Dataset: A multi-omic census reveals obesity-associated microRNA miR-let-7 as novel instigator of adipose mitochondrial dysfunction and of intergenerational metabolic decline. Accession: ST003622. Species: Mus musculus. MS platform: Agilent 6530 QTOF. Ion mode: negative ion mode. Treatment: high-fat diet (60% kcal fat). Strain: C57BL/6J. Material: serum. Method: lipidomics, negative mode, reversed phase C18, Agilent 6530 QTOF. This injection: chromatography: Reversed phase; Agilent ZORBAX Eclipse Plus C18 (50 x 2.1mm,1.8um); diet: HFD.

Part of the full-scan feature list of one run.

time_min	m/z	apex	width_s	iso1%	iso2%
11.72	303.001	1.1e3	14	-	-
11.72	1012.982	1.1e3	39	-	-
11.72	283.030	3.4e3	7	-	-
11.72	401.136	1.1e3	5	-	-
11.73	581.035	1.9e3	47	-	-
11.73	142.117	1.3e3	5	-	-
11.73	381.230	1.1e3	3	-	-
11.74	483.134	1.3e3	5	-	-
11.75	389.031	2.3e3	33	-	-
11.75	465.014	1.4e3	63	-	-
11.75	234.977	1.4e3	31	-	-
11.76	531.006	1.9e3	34	-	-
11.76	396.987	1.2e3	39	-	-
11.77	198.976	2.1e3	110	-	-
11.77	663.036	1.8e3	14	-	-
11.77	629.018	1.2e3	54	-	-
11.77	504.999	2.2e3	202	-	-
11.77	203.031	1.7e3	8	-	-
11.78	325.187	1.7e3	3	-	-
11.78	551.218	1.5e3	7	-	-
11.79	288.017	2.9e3	10	-	-
11.79	522.997	1.7e3	3	-	-
11.79	376.105	1.3e3	3	-	-
11.81	155.028	1.7e3	8	-	-
11.81	383.013	1.6e3	32	-	-
11.81	179.059	1.6e3	19	-	-
11.81	146.974	1.3e3	3	-	-
11.81	225.027	2.0e3	8	-	-
11.81	197.964	1.3e3	16	-	-
11.81	337.231	1.3e3	19	-	-
11.82	447.025	2.9e3	22	-	-
11.82	611.010	1.5e3	13	-	-
11.82	636.018	1.2e3	4	-	-
11.83	440.998	1.9e3	9	-	-
11.83	693.010	1.5e3	20	-	-
11.83	421.162	1.4e3	9	-	-
11.83	936.999	1.3e3	61	-	-
11.84	161.043	1.2e3	4	-	-
11.85	169.060	1.3e3	6	-	-
11.85	718.016	1.1e3	32	-	-
11.86	724.996	1.7e3	55	-	-
11.86	687.004	1.5e3	9	-	-
11.86	732.994	1.4e3	23	-	-
11.86	465.017	1.3e3	5	-	-
11.86	219.008	1.3e3	14	-	-
11.86	142.116	1.2e3	6	-	-
11.86	150.999	1.2e3	6	-	-
11.86	489.290	1.4e3	19	-	-
11.86	241.092	1.2e3	32	-	-
11.87	341.110	2.1e3	58	-	-
11.87	553.034	1.8e3	12	-	-
11.87	221.000	1.6e3	22	-	-
11.88	529.017	1.8e3	16	-	-
11.88	581.030	1.6e3	2	-	-
11.89	240.980	2.0e3	39	-	-
11.89	745.015	1.4e3	3	-	-
11.90	531.007	1.9e3	37	-	-
11.90	415.306	1.1e3	47	-	-
11.91	611.007	1.5e3	2	-	-
11.91	423.126	1.4e3	10	-	-
11.91	827.009	1.2e3	13	-	-
11.91	271.085	1.2e3	18	-	-
11.91	288.014	2.9e3	7	-	-
11.91	793.011	1.2e3	3	-	-
11.91	814.988	1.1e3	7	-	-
11.92	308.004	1.5e3	8	-	-
11.93	101.018	1.6e3	4	-	-
11.94	276.993	2.3e3	19	-	-
11.94	1043.042	1.6e3	21	-	-
11.94	401.133	1.5e3	14	-	-
11.94	146.971	1.4e3	30	-	-
11.94	711.017	1.3e3	23	-	-
11.94	303.002	1.2e3	18	-	-
11.95	335.037	2.8e3	6	-	-
11.95	100.998	2.0e3	10	-	-
11.95	613.008	2.0e3	27	-	-
11.95	225.027	2.0e3	5	-	-
11.95	464.140	1.3e3	8	-	-
11.95	629.017	1.3e3	9	-	-
11.95	693.011	1.2e3	9	-	-
11.95	203.102	1.1e3	10	-	-
11.96	440.995	1.9e3	8	-	-
11.96	422.994	1.2e3	30	-	-
11.96	404.993	1.2e3	27	-	-
11.97	423.132	1.4e3	8	-	-
11.97	261.135	1.1e3	10	-	-
11.98	217.122	2.2e3	22	-	-
11.98	299.142	1.3e3	4	-	-
11.98	340.127	1.1e3	4	-	-
11.99	523.003	1.8e3	11	-	-
11.99	271.088	1.2e3	11	-	-
11.99	274.964	1.2e3	26	-	-
12.01	520.969	2.1e3	43	-	-
12.01	203.029	1.9e3	10	-	-
12.01	376.101	1.6e3	20	-	-
12.01	383.010	1.2e3	4	-	-
12.01	1030.999	1.2e3	9	-	-
12.01	358.995	1.9e3	6	-	-
12.01	827.011	1.2e3	21	-	-
12.01	373.202	1.2e3	25	-	-
12.02	888.998	1.1e3	18	-	-
12.03	487.308	1.6e3	3	-	-
12.03	169.062	1.2e3	22	-	-
12.04	792.859	1.7e3	10	-	-
12.04	202.032	1.4e3	16	-	-
12.04	656.881	1.2e3	6	-	-
12.05	365.029	2.8e3	44	-	-
12.06	142.118	1.3e3	7	-	-
12.06	219.006	1.2e3	5	-	-
12.06	203.105	1.2e3	2	-	-
12.08	478.990	1.5e3	34	-	-
12.08	554.017	1.2e3	4	-	-
12.08	383.015	1.2e3	5	-	-
12.09	212.101	1.3e3	9	-	-
12.10	198.976	2.2e3	24	-	-
12.10	551.218	1.8e3	4	-	-
12.10	1018.994	1.3e3	24	-	-
12.10	113.071	2.6e3	3	-	-
12.10	197.964	1.3e3	13	-	-
12.10	718.015	1.2e3	2	-	-
12.11	401.135	1.3e3	4	-	-
12.12	529.009	1.9e3	7	-	-
12.12	309.173	1.7e3	25	-	-
12.12	308.001	1.5e3	4	-	-
12.13	687.001	1.5e3	13	-	-
12.13	465.018	1.2e3	21	-	-
12.14	356.967	1.9e3	52	-	-
12.14	421.157	1.2e3	7	-	-
12.14	239.003	1.2e3	2	-	-
12.14	181.070	1.1e3	3	-	-
12.15	440.999	1.9e3	19	-	-
12.15	240.978	1.9e3	4	-	-
12.15	663.032	1.5e3	13	-	-
12.15	192.961	1.2e3	41	-	-
12.16	283.033	3.6e3	52	-	-
12.16	288.016	2.9e3	4	-	-
12.16	793.013	1.2e3	26	-	-
12.16	1080.983	1.2e3	42	-	-
12.16	227.202	1.1e3	40	-	-
12.17	276.994	2.4e3	15	-	-
12.17	732.990	1.5e3	15	-	-
12.17	814.993	1.4e3	103	-	-
12.17	693.016	1.3e3	12	-	-
12.18	358.997	2.2e3	11	-	-
12.18	121.034	2.2e3	3	-	-
12.18	155.029	1.9e3	17	-	-
12.18	282.252	1.5e3	12	-	-
12.18	792.860	1.4e3	19	-	-
12.18	711.022	1.2e3	4	-	-
12.18	202.035	1.2e3	15	-	-
12.18	337.231	1.1e3	10	-	-
12.19	520.967	2.0e3	4	-	-
12.19	520.907	1.4e3	3	-	-
12.19	775.004	1.2e3	4	-	-
12.20	387.199	3.2e3	6	-	-
12.20	233.032	1.9e3	15	-	-
12.20	303.001	1.3e3	11	-	-
12.20	958.978	1.2e3	17	-	-
12.20	447.021	3.0e3	11	-	-
12.20	225.028	2.0e3	4	-	-
12.21	390.003	2.7e3	61	-	-
12.21	301.008	1.6e3	51	-	-
12.21	212.102	1.1e3	7	-	-
12.22	611.012	1.8e3	21	-	-
12.22	174.003	1.6e3	55	-	-
12.22	487.301	1.5e3	5	-	-
12.22	745.023	1.4e3	21	-	-
12.22	340.122	1.4e3	6	-	-
12.23	718.018	1.3e3	21	-	-
12.23	384.175	1.1e3	28	-	-
12.24	775.014	1.1e3	3	-	-
12.25	663.033	1.7e3	16	-	-
12.25	449.012	1.6e3	6	-	-
12.25	225.025	2.4e3	21	-	-
12.25	464.135	1.5e3	61	-	-
12.25	142.116	1.4e3	4	-	-
12.25	181.068	1.3e3	5	-	-
12.26	469.205	2.2e3	7	-	-
12.26	471.031	1.9e3	77	-	-
12.27	225.996	1.8e3	37	-	-
12.27	340.126	1.3e3	7	-	-
12.27	704.007	1.1e3	47	-	-
12.28	687.001	1.6e3	11	-	-
12.28	383.013	1.2e3	22	-	-
12.28	921.026	1.2e3	38	-	-
12.29	253.032	2.3e3	57	-	-
12.29	487.307	1.6e3	16	-	-
12.29	337.235	1.2e3	4	-	-
12.30	288.011	3.5e3	2	-	-
12.30	949.006	1.6e3	67	-	-
12.30	531.014	1.6e3	7	-	-
12.30	376.101	1.5e3	35	-	-
12.30	271.086	1.4e3	14	-	-
12.30	401.135	1.1e3	19	-	-
12.31	739.016	1.2e3	28	-	-
12.32	352.213	1.3e3	19	-	-
12.32	423.128	1.3e3	13	-	-
12.33	217.122	2.2e3	23	-	-
12.33	358.997	2.1e3	9	-	-
12.33	611.007	1.8e3	11	-	-
12.34	282.253	1.3e3	6	-	-
12.34	102.935	1.3e3	4	-	-
12.34	219.008	1.2e3	7	-	-
12.35	384.935	1.2e3	12	-	-
12.35	520.964	1.8e3	9	-	-
12.35	560.992	1.4e3	17	-	-
12.35	146.968	1.3e3	8	-	-
12.36	447.018	3.1e3	4	-	-
12.36	482.155	1.3e3	10	-	-
12.37	113.073	2.6e3	26	-	-
12.37	551.216	2.0e3	3	-	-
12.37	745.030	1.5e3	14	-	-
12.37	947.009	1.2e3	4	-	-
12.37	239.001	1.1e3	6	-	-
12.38	422.994	1.2e3	31	-	-
12.38	359.187	1.2e3	7	-	-
12.39	353.204	1.3e3	6	-	-
12.39	1012.983	1.1e3	5	-	-
12.39	288.015	3.3e3	8	-	-
12.39	195.085	1.5e3	10	-	-
12.39	633.233	1.4e3	6	-	-
12.39	198.041	1.1e3	6	-	-
12.40	390.007	2.4e3	2	-	-
12.40	220.999	1.5e3	9	-	-
12.40	423.122	1.4e3	6	-	-
12.40	449.016	1.4e3	7	-	-
12.41	622.004	1.1e3	14	-	-
12.42	101.000	2.4e3	10	-	-
12.42	382.133	1.4e3	73	-	-
12.43	568.997	1.3e3	51	-	-
12.44	554.011	2.0e3	68	-	-
12.44	374.996	1.8e3	38	-	-
12.44	212.100	1.3e3	15	-	-
12.44	888.999	1.2e3	43	-	-
12.44	101.020	1.9e3	4	-	-
12.44	769.002	1.5e3	54	-	-
12.45	447.022	3.1e3	11	-	-
12.45	775.007	1.3e3	12	-	-
12.45	271.089	1.2e3	7	-	-
12.45	219.009	1.1e3	9	-	-
12.46	341.114	2.0e3	2	-	-
12.46	319.231	1.5e3	19	-	-
12.46	644.976	1.1e3	59	-	-
12.47	469.203	2.3e3	7	-	-
12.48	100.998	2.1e3	17	-	-
12.48	440.998	1.9e3	14	-	-
12.49	253.034	1.8e3	6	-	-
12.49	400.146	1.7e3	37	-	-
12.49	240.982	2.1e3	5	-	-
12.50	225.996	1.7e3	6	-	-
12.50	629.019	1.5e3	34	-	-
12.51	531.015	1.6e3	11	-	-
12.51	309.176	1.5e3	8	-	-
12.51	359.188	1.1e3	15	-	-
12.52	276.993	2.3e3	54	-	-
12.52	874.029	1.5e3	67	-	-
12.53	611.015	1.7e3	5	-	-
12.54	283.031	3.3e3	20	-	-
12.54	650.994	1.3e3	62	-	-
12.54	203.102	1.2e3	13	-	-
12.55	551.216	2.0e3	10	-	-
12.55	221.001	1.6e3	18	-	-
12.55	353.206	1.4e3	15	-	-
12.55	895.012	1.3e3	41	-	-
12.55	704.012	1.2e3	15	-	-
12.56	159.077	2.5e3	10	-	-
12.56	611.004	1.9e3	3	-	-
12.56	687.003	1.7e3	28	-	-
12.56	139.007	1.5e3	96	-	-
12.56	423.123	1.4e3	6	-	-
12.57	203.031	1.9e3	34	-	-
12.57	373.203	1.3e3	13	-	-
12.57	978.995	1.1e3	20	-	-
12.58	383.011	1.1e3	9	-	-
12.59	486.991	1.3e3	28	-	-
12.59	745.021	1.5e3	6	-	-
12.59	448.034	1.1e3	10	-	-
12.60	308.000	2.0e3	31	-	-
12.60	299.146	1.5e3	7	-	-
12.60	325.183	1.5e3	26	-	-
12.60	181.070	1.4e3	4	-	-
12.60	233.031	1.2e3	6	-	-
12.60	363.250	1.2e3	11	-	-
12.60	1031.007	1.1e3	26	-	-
12.61	271.085	1.6e3	15	-	-
12.61	865.022	1.5e3	97	-	-
12.61	239.001	1.4e3	17	-	-
12.61	282.254	1.3e3	5	-	-
12.61	769.006	1.2e3	8	-	-
12.61	881.039	1.2e3	8	-	-
12.61	612.318	1.1e3	5	-	-
12.62	613.009	2.1e3	53	-	-
12.62	282.252	1.7e3	79	-	-
12.62	101.018	1.5e3	5	-	-
12.62	401.130	1.2e3	14	-	-
12.63	605.002	1.9e3	121	-	-
12.63	352.212	1.5e3	4	-	-
12.63	711.017	1.4e3	39	-	-
12.63	198.977	2.3e3	29	-	-
12.65	341.110	2.2e3	50	-	-
12.65	179.062	1.2e3	5	-	-
12.65	1094.996	1.1e3	3	-	-
12.66	857.004	1.3e3	25	-	-
12.66	219.005	1.2e3	8	-	-
12.67	363.139	1.2e3	20	-	-
12.68	520.969	2.1e3	45	-	-
12.68	449.017	1.4e3	11	-	-
12.68	949.009	1.3e3	14	-	-
12.68	202.031	1.3e3	7	-	-
12.68	706.977	1.2e3	20	-	-
12.68	438.969	2.6e3	224	-	-
12.68	421.163	1.2e3	10	-	-
12.69	472.006	2.4e3	66	-	-
12.70	456.998	2.1e3	34	-	-
12.70	203.032	1.9e3	44	-	-
12.70	376.099	1.7e3	16	-	-
12.70	174.003	1.4e3	30	-	-
12.70	403.122	1.2e3	14	-	-
12.71	400.148	1.3e3	4	-	-
12.71	102.935	1.2e3	64	-	-
12.72	865.025	1.5e3	6	-	-
12.72	195.084	1.3e3	3	-	-
12.72	270.091	1.2e3	29	-	-
12.73	288.015	3.6e3	8	-	-
12.73	440.995	1.9e3	9	-	-
12.73	359.185	1.2e3	6	-	-
12.73	253.033	2.2e3	21	-	-
12.74	113.073	2.8e3	11	-	-
12.74	487.309	1.4e3	4	-	-
12.75	745.031	1.8e3	24	-	-
12.75	299.145	1.2e3	3	-	-
12.75	421.154	1.2e3	10	-	-
12.75	568.996	1.2e3	11	-	-
12.75	160.057	1.2e3	11	-	-
12.76	693.009	1.7e3	38	-	-
12.76	687.009	1.5e3	5	-	-
12.76	325.186	1.5e3	6	-	-
12.76	793.013	1.3e3	58	-	-
12.76	200.972	1.2e3	14	-	-
12.77	321.001	3.5e3	112	-	-
12.77	303.003	1.2e3	36	-	-
12.78	181.072	1.4e3	6	-	-
12.78	301.008	1.5e3	44	-	-
12.78	373.199	1.3e3	12	-	-
12.79	469.204	2.6e3	16	-	-
12.79	605.001	1.9e3	7	-	-
12.79	482.153	1.1e3	32	-	-
12.80	529.009	2.1e3	18	-	-
12.80	381.163	1.2e3	3	-	-
12.80	909.002	1.1e3	13	-	-
12.80	170.011	1.1e3	6	-	-
12.81	422.131	2.2e3	25	-	-
12.81	225.021	2.0e3	5	-	-
12.82	611.007	2.0e3	14	-	-
12.82	777.012	1.7e3	212	-	-
12.82	375.001	1.4e3	7	-	-
12.82	857.003	1.2e3	9	-	-
12.82	292.200	1.1e3	10	-	-
12.83	447.020	3.3e3	23	-	-
12.83	265.150	1.9e3	6	-	-
12.83	629.019	1.6e3	25	-	-
12.83	423.131	1.2e3	4	-	-
12.83	169.061	1.1e3	12	-	-
12.84	253.030	2.3e3	10	-	-
12.84	732.995	1.5e3	55	-	-
12.85	181.062	1.2e3	2	-	-
12.86	241.094	1.3e3	44	-	-
12.86	217.163	1.1e3	4	-	-
12.87	449.009	1.3e3	4	-	-
12.87	814.999	1.3e3	10	-	-
12.88	227.202	1.2e3	19	-	-
12.88	383.014	1.1e3	68	-	-
12.89	212.099	1.4e3	13	-	-
12.89	947.020	1.2e3	19	-	-
12.89	198.041	1.2e3	11	-	-
12.89	903.009	1.1e3	13	-	-
12.90	283.034	2.9e3	9	-	-
12.90	221.004	1.4e3	6	-	-
12.90	486.988	1.2e3	14	-	-
12.91	711.020	1.4e3	35	-	-
12.91	939.002	1.1e3	19	-	-
12.91	896.994	1.1e3	118	-	-
12.92	198.976	2.3e3	10	-	-
12.92	356.967	1.7e3	18	-	-
12.92	233.031	1.4e3	23	-	-
12.92	859.015	1.2e3	39	-	-
12.92	138.021	1.1e3	17	-	-
12.93	100.999	2.1e3	6	-	-
12.93	1030.999	1.1e3	2	-	-
12.96	471.037	1.9e3	4	-	-
12.96	289.023	1.2e3	14	-	-
12.96	270.092	1.1e3	4	-	-
12.97	663.037	1.8e3	45	-	-
12.97	155.029	1.8e3	45	-	-
12.97	225.026	2.2e3	13	-	-
12.97	609.996	1.4e3	69	-	-
12.98	568.997	1.2e3	6	-	-
12.99	895.013	1.4e3	18	-	-
13.01	611.007	2.1e3	8	31	-
13.02	469.204	2.5e3	8	-	-
